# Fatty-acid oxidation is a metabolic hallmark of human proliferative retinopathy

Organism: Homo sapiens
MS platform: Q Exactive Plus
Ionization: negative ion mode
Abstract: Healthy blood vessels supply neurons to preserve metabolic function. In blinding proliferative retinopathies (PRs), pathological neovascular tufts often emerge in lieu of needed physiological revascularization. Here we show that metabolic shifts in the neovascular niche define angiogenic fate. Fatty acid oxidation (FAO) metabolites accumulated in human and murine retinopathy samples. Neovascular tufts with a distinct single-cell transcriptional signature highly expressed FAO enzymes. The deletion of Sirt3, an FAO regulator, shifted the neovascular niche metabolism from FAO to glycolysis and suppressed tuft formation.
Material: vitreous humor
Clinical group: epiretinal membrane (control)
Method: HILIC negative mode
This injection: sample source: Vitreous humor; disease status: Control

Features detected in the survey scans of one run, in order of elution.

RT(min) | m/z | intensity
2.69 | 414.255 | 3.5e5
2.69 | 497.313 | 2.8e5
2.69 | 549.344 | 1.5e5
2.69 | 554.372 | 1.5e5
2.70 | 482.302 | 2.2e5
2.70 | 448.260 | 1.7e5
2.70 | 141.011 | 1.7e6
2.70 | 174.059 | 3.6e5
2.70 | 526.346 | 2.7e5
2.70 | 238.068 | 2.5e5
2.70 | 171.139 | 1.8e5
2.70 | 581.371 | 1.7e5
2.71 | 280.078 | 1.3e6
2.71 | 362.081 | 8.6e5
2.71 | 169.018 | 3.6e5
2.71 | 365.223 | 3.5e5
2.71 | 537.344 | 3.1e5
2.71 | 463.307 | 2.9e5
2.71 | 118.076 | 2.4e5
2.71 | 320.071 | 2.2e5
2.71 | 263.107 | 2.1e5
2.71 | 166.994 | 2.0e5
2.71 | 556.388 | 2.0e5
2.71 | 337.136 | 1.7e5
2.71 | 430.069 | 1.6e5
2.71 | 419.140 | 1.5e5
2.71 | 194.053 | 4.8e5
2.71 | 267.091 | 3.2e5
2.71 | 408.284 | 3.0e5
2.71 | 348.066 | 1.9e5
2.71 | 486.316 | 1.5e5
2.71 | 489.323 | 1.4e5
2.72 | 492.286 | 3.2e5
2.72 | 367.228 | 3.1e5
2.72 | 212.061 | 2.2e5
2.72 | 402.074 | 2.0e5
2.72 | 508.317 | 3.8e5
2.72 | 309.174 | 2.9e5
2.72 | 266.062 | 1.7e5
2.72 | 391.238 | 1.7e5
2.73 | 494.302 | 6.6e5
2.73 | 444.085 | 5.6e5
2.73 | 499.329 | 2.9e5
2.73 | 481.318 | 2.4e5
2.73 | 239.096 | 1.8e5
2.73 | 83.011 | 1.8e5
2.73 | 510.296 | 1.8e5
2.73 | 73.029 | 1.7e5
2.73 | 140.992 | 1.6e5
2.73 | 608.091 | 1.6e5
2.73 | 377.186 | 1.5e5
2.73 | 82.003 | 1.4e5
2.73 | 468.287 | 3.7e5
2.73 | 506.302 | 1.9e5
2.74 | 467.011 | 1.5e5
2.74 | 299.117 | 9.3e5
2.74 | 526.087 | 2.1e5
2.75 | 385.008 | 2.6e5
2.75 | 303.005 | 2.4e5
2.76 | 246.981 | 2.4e5
2.76 | 157.012 | 1.5e5
2.76 | 209.073 | 2.8e5
2.76 | 235.018 | 1.4e5
2.76 | 278.032 | 1.4e5
2.76 | 212.067 | 4.8e5
2.77 | 293.179 | 3.1e5
2.77 | 493.318 | 2.1e5
2.78 | 195.025 | 4.6e5
2.78 | 175.035 | 2.7e5
2.78 | 248.997 | 2.5e5
2.78 | 286.105 | 3.1e5
2.78 | 263.107 | 2.0e5
2.78 | 157.016 | 1.7e5
2.79 | 175.037 | 1.9e5
2.79 | 272.089 | 1.7e5
2.79 | 141.000 | 3.3e5
2.79 | 378.124 | 2.9e5
2.79 | 691.388 | 1.8e5
2.80 | 136.991 | 1.5e5
2.80 | 317.021 | 2.8e5
2.80 | 212.086 | 5.4e5
2.80 | 212.089 | 1.9e5
2.81 | 265.148 | 9.2e5
2.81 | 413.004 | 3.3e5
2.81 | 141.042 | 2.4e5
2.82 | 102.056 | 8.1e5
2.82 | 71.014 | 1.5e5
2.83 | 223.031 | 2.0e5
2.83 | 467.302 | 3.0e5
2.84 | 196.059 | 4.2e5
2.84 | 116.973 | 2.5e5
2.84 | 305.041 | 2.4e5
2.84 | 339.200 | 2.0e5
2.84 | 171.139 | 2.0e5
2.84 | 171.028 | 2.0e5
2.84 | 287.098 | 1.6e5
2.84 | 114.056 | 8.1e5
2.84 | 213.075 | 4.2e5
2.85 | 328.985 | 2.1e5
2.85 | 399.024 | 1.9e5
2.85 | 163.113 | 1.6e5
2.86 | 209.074 | 1.9e5
2.86 | 617.350 | 1.8e5
2.86 | 221.085 | 1.7e5
2.86 | 305.005 | 2.8e5
2.86 | 223.011 | 1.5e5
2.87 | 127.051 | 3.3e5
2.87 | 212.089 | 2.4e5
2.87 | 251.148 | 2.3e5
2.87 | 136.991 | 1.7e5
2.88 | 209.074 | 2.8e5
2.88 | 592.029 | 2.1e5
2.88 | 156.013 | 1.2e6
2.88 | 250.145 | 1.1e6
2.88 | 325.185 | 5.2e5
2.88 | 82.003 | 2.6e5
2.88 | 551.359 | 2.1e5
2.88 | 299.006 | 2.0e5
2.88 | 209.055 | 1.7e5
2.88 | 210.008 | 1.6e5
2.89 | 286.105 | 3.1e5
2.90 | 493.318 | 1.6e5
2.90 | 643.364 | 1.6e5
2.90 | 122.022 | 2.8e5
2.90 | 387.052 | 2.2e5
2.90 | 121.030 | 2.1e5
2.90 | 358.995 | 1.7e5
2.90 | 277.028 | 1.3e6
2.90 | 567.029 | 3.6e5
2.91 | 311.169 | 5.1e5
2.91 | 331.000 | 3.5e5
2.91 | 223.031 | 3.1e5
2.91 | 305.041 | 3.1e5
2.91 | 717.047 | 1.8e5
2.91 | 70.340 | 1.6e5
2.92 | 489.284 | 1.7e5
2.93 | 140.998 | 3.5e5
2.93 | 486.316 | 1.8e5
2.93 | 554.373 | 2.4e5
2.93 | 482.302 | 2.3e5
2.93 | 142.012 | 1.6e5
2.94 | 200.989 | 1.9e5
2.94 | 100.934 | 3.9e5
2.94 | 605.042 | 2.8e5
2.94 | 201.026 | 2.4e5
2.94 | 420.266 | 2.1e5
2.94 | 334.145 | 2.1e5
2.95 | 214.082 | 3.4e5
2.95 | 249.977 | 2.7e5
2.95 | 617.350 | 2.0e5
2.95 | 410.988 | 3.8e5
2.95 | 212.061 | 2.1e5
2.96 | 441.035 | 8.1e5
2.96 | 213.075 | 3.2e5
2.96 | 339.050 | 2.1e5
2.96 | 122.022 | 3.6e5
2.96 | 394.054 | 3.2e5
2.96 | 476.056 | 2.4e5
2.96 | 113.024 | 2.0e5
2.96 | 154.947 | 1.8e5
2.97 | 346.019 | 4.7e5
2.97 | 312.050 | 3.9e5
2.97 | 144.024 | 2.7e5
2.97 | 178.088 | 1.9e5
2.98 | 231.050 | 2.2e5
2.99 | 141.026 | 1.0e6
2.99 | 182.082 | 1.0e6
2.99 | 130.088 | 3.7e5
2.99 | 149.047 | 2.2e5
2.99 | 493.318 | 1.7e5
2.99 | 303.006 | 1.6e5
2.99 | 359.032 | 9.5e5
3.00 | 141.001 | 5.0e5
3.00 | 620.026 | 2.6e5
3.00 | 592.029 | 2.1e5
3.01 | 212.067 | 4.1e5
3.01 | 389.031 | 1.0e6
3.01 | 223.031 | 3.1e5
3.01 | 687.048 | 1.6e5
3.02 | 213.075 | 3.6e5
3.02 | 214.079 | 2.7e5
3.03 | 239.129 | 2.2e5
3.03 | 305.005 | 4.5e5
3.03 | 617.350 | 2.2e5
3.03 | 391.238 | 2.1e5
3.04 | 141.071 | 5.7e5
3.04 | 492.084 | 3.9e5
3.04 | 112.986 | 3.6e5
3.04 | 592.029 | 2.1e5
3.05 | 485.025 | 2.6e5
3.05 | 305.041 | 3.4e5
3.06 | 410.082 | 5.9e5
3.06 | 383.234 | 2.0e5
3.06 | 212.089 | 1.9e5
3.07 | 247.078 | 5.1e5
3.07 | 574.088 | 2.8e5
3.07 | 328.078 | 7.6e5
3.07 | 171.047 | 3.0e5
3.07 | 220.065 | 1.9e5
3.08 | 143.991 | 3.9e5
3.08 | 156.028 | 2.0e5
3.08 | 141.024 | 1.9e6
3.08 | 673.030 | 5.2e5
3.08 | 147.045 | 3.5e5
3.08 | 82.003 | 2.6e5
3.09 | 416.053 | 9.4e5
3.09 | 252.047 | 6.1e5
3.09 | 662.064 | 2.8e5
3.09 | 635.360 | 2.3e5
3.10 | 334.050 | 8.5e5
3.10 | 498.056 | 5.7e5
3.10 | 286.105 | 4.1e5
3.10 | 717.047 | 2.5e5
3.10 | 492.991 | 4.6e5
3.10 | 223.009 | 3.9e5
3.10 | 580.060 | 3.6e5
3.10 | 305.009 | 3.6e5
3.10 | 510.025 | 3.0e5
3.10 | 70.340 | 2.4e5
3.11 | 467.302 | 3.9e5
3.11 | 365.268 | 3.9e5
3.11 | 447.273 | 2.5e5
3.11 | 129.005 | 2.1e5
3.11 | 432.265 | 1.8e5
3.11 | 731.037 | 3.7e5
3.12 | 278.154 | 2.5e5
3.12 | 214.079 | 2.5e5
3.13 | 212.086 | 4.1e5
3.13 | 223.031 | 3.4e5
3.13 | 224.057 | 3.0e5
3.13 | 70.340 | 2.4e5
3.14 | 264.016 | 2.6e5
3.14 | 236.093 | 2.5e5
3.15 | 286.105 | 3.2e5
3.15 | 212.067 | 2.6e5
3.15 | 554.372 | 2.1e5
3.15 | 132.067 | 2.0e5
3.15 | 172.992 | 7.4e5
3.15 | 223.011 | 2.5e5
3.15 | 171.139 | 1.9e5
3.16 | 255.233 | 1.9e6
3.16 | 553.037 | 6.0e5
3.17 | 195.051 | 3.5e5
3.17 | 334.145 | 2.8e5
3.17 | 495.006 | 2.8e5
3.17 | 178.088 | 2.0e5
3.17 | 212.085 | 4.4e5
3.17 | 649.033 | 3.3e5
3.17 | 406.250 | 2.8e5
3.17 | 504.996 | 2.5e5
3.17 | 73.029 | 1.9e5
3.18 | 337.236 | 3.9e5
3.18 | 171.028 | 3.6e5
3.18 | 256.236 | 4.3e5
3.18 | 70.340 | 2.5e5
3.18 | 617.349 | 2.4e5
3.18 | 537.016 | 1.4e6
3.18 | 331.000 | 3.6e5
3.19 | 634.042 | 1.4e6
3.19 | 591.026 | 1.0e6
3.19 | 701.027 | 5.9e5
3.19 | 435.276 | 3.2e5
3.19 | 82.003 | 2.8e5
3.19 | 227.202 | 2.8e5
3.19 | 523.037 | 5.3e5
3.20 | 390.255 | 2.7e5
3.20 | 210.008 | 2.2e5
3.20 | 383.234 | 2.1e5
3.20 | 489.284 | 2.0e5
3.21 | 136.992 | 2.6e5
3.21 | 285.047 | 1.9e5
3.21 | 257.046 | 1.3e6
3.21 | 205.160 | 1.9e5
3.22 | 504.996 | 2.1e5
3.22 | 271.062 | 2.0e5
3.22 | 140.963 | 6.3e5
3.22 | 141.070 | 5.6e5
3.22 | 173.987 | 2.9e5
3.23 | 307.028 | 1.1e6
3.23 | 635.043 | 4.4e5
3.23 | 223.031 | 3.9e5
3.23 | 129.005 | 2.1e5
3.23 | 656.999 | 4.8e5
3.23 | 212.086 | 4.7e5
3.23 | 510.025 | 3.9e5
3.23 | 387.052 | 3.5e5
3.23 | 739.003 | 3.0e5
3.23 | 267.091 | 2.1e5
3.24 | 716.046 | 7.0e5
3.24 | 305.009 | 3.1e5
3.24 | 212.066 | 3.1e5
3.24 | 387.000 | 2.8e5
3.24 | 619.023 | 9.2e5
3.24 | 128.005 | 7.0e5
3.24 | 141.030 | 4.9e5
3.24 | 141.001 | 3.8e5
3.25 | 691.388 | 2.7e5
3.25 | 526.346 | 2.6e5
3.25 | 551.359 | 1.8e5
3.25 | 416.271 | 1.5e5
3.25 | 567.029 | 4.4e5
3.25 | 428.023 | 4.0e5
3.25 | 413.004 | 3.6e5
3.25 | 199.171 | 2.2e5
3.25 | 209.073 | 2.4e5
3.25 | 527.323 | 1.9e5
3.26 | 214.081 | 3.9e5
3.26 | 129.056 | 1.6e6
3.26 | 70.340 | 1.9e5
3.27 | 249.977 | 2.7e5
3.28 | 285.086 | 4.9e5
3.28 | 171.139 | 2.5e5
3.28 | 506.302 | 1.8e5
3.29 | 200.989 | 1.9e5
3.29 | 203.083 | 1.0e6
3.29 | 213.075 | 3.0e5
3.29 | 182.082 | 2.0e5
3.29 | 201.026 | 2.6e5
3.30 | 211.059 | 9.5e5
3.30 | 223.031 | 3.4e5
3.30 | 457.072 | 1.7e5
3.30 | 141.031 | 4.4e5
3.30 | 214.079 | 2.9e5
3.31 | 177.047 | 2.9e5
3.32 | 212.085 | 3.6e5
3.32 | 410.988 | 5.4e5
3.32 | 432.265 | 2.3e5
3.32 | 140.996 | 1.4e5
3.33 | 225.024 | 7.3e5
3.33 | 195.051 | 3.4e5
3.33 | 467.012 | 1.8e5
3.33 | 130.059 | 1.8e5
3.33 | 223.011 | 2.9e5
3.33 | 635.360 | 2.7e5
3.33 | 385.008 | 2.1e5
3.34 | 497.313 | 2.5e5
3.34 | 317.021 | 2.1e5
3.34 | 456.018 | 2.9e5
3.34 | 448.260 | 1.9e5
3.35 | 509.022 | 1.8e6
3.35 | 197.043 | 7.1e5
3.35 | 574.995 | 5.6e5
3.35 | 165.042 | 2.9e5
3.35 | 406.250 | 2.7e5
3.35 | 195.025 | 4.1e5
3.35 | 223.009 | 4.0e5
3.35 | 175.035 | 2.3e5
3.36 | 212.065 | 4.4e5
3.36 | 292.011 | 3.6e5
3.36 | 214.079 | 2.9e5
3.36 | 144.012 | 2.5e5
3.36 | 504.996 | 2.3e5
3.36 | 391.238 | 2.1e5
3.36 | 141.028 | 7.8e5
3.36 | 223.031 | 3.4e5
3.36 | 731.037 | 3.4e5
3.36 | 264.016 | 2.8e5
3.36 | 178.088 | 2.4e5
3.36 | 115.040 | 1.6e6
3.36 | 122.022 | 4.0e5
3.36 | 599.381 | 2.1e5
3.36 | 489.284 | 2.0e5
3.37 | 270.102 | 2.2e5
3.37 | 145.062 | 1.9e6
3.37 | 177.047 | 2.9e5
3.38 | 101.024 | 2.3e5
3.38 | 463.013 | 1.9e5
3.39 | 331.000 | 3.6e5
3.39 | 334.145 | 1.7e5
3.39 | 374.014 | 3.5e5
3.39 | 112.986 | 2.7e5
3.39 | 414.254 | 2.5e5
3.39 | 450.295 | 2.5e5
3.41 | 141.006 | 5.5e5
3.41 | 131.083 | 3.2e5
3.42 | 214.082 | 3.4e5
3.42 | 141.003 | 2.9e5
3.42 | 475.307 | 2.4e5
3.42 | 116.972 | 2.0e5
3.42 | 420.265 | 1.8e5
3.43 | 174.089 | 2.9e5
3.43 | 256.092 | 2.6e5
3.43 | 248.997 | 1.7e5
3.43 | 127.051 | 1.7e6
3.43 | 166.018 | 1.5e6
3.43 | 358.995 | 1.8e5
3.43 | 432.265 | 1.8e5
3.43 | 223.031 | 2.6e5
3.43 | 727.364 | 1.7e5
3.44 | 508.318 | 3.3e5
3.44 | 140.992 | 3.3e5
3.44 | 306.149 | 1.9e5
3.44 | 592.029 | 2.2e5
3.44 | 175.035 | 2.0e5
3.46 | 140.990 | 2.1e5
3.46 | 263.107 | 1.6e5
3.47 | 249.047 | 1.1e6
3.47 | 476.339 | 2.2e5
3.47 | 414.255 | 2.9e5
3.47 | 459.059 | 2.3e5
